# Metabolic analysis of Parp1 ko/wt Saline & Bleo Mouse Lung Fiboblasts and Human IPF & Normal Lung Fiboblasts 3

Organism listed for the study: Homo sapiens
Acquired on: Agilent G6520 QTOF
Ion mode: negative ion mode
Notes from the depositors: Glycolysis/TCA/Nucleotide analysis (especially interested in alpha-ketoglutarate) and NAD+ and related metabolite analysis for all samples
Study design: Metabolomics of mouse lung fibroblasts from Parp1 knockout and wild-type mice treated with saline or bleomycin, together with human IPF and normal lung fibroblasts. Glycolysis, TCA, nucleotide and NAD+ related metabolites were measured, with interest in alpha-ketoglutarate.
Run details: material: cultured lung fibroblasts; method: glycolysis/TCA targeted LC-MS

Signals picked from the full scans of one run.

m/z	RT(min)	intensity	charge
190.972	16.95	1.5e3	-
170.970	16.95	1.5e3	-
212.953	16.95	1.0e3	-
230.922	16.95	1.0e3	-
289.021	16.97	2.4e3	-
190.974	16.97	1.3e3	-
687.079	16.97	9.1e2	-
154.995	16.99	3.0e3	-
274.025	16.99	7.7e2	-
228.930	17.00	1.1e3	-
322.043	17.00	1.0e3	-
258.039	17.00	8.3e2	-
275.019	17.02	2.5e3	-
385.011	17.02	1.3e3	-
209.030	17.02	1.0e3	-
284.267	17.02	9.6e2	-
624.048	17.04	1.3e3	-
72.993	17.04	8.1e2	-
422.994	17.05	9.1e2	-
1063.019	17.05	7.7e2	-
326.989	17.09	1.6e3	-
160.960	17.09	1.2e3	-
536.079	17.09	1.2e3	-
136.985	17.10	1.5e3	-
192.976	17.12	1.4e3	-
286.969	17.14	3.6e3	1
459.029	17.14	3.3e3	1
311.013	17.14	2.5e3	-
302.944	17.14	2.3e3	-
78.959	17.14	2.3e3	-
481.009	17.14	1.9e3	-
401.018	17.14	1.4e3	-
496.982	17.14	1.3e3	-
304.942	17.14	1.0e3	-
234.893	17.14	8.5e2	-
560.079	17.14	8.2e2	-
243.026	17.15	1.6e3	-
157.122	17.15	1.6e3	-
273.035	17.15	1.1e3	-
755.982	17.15	1.0e3	-
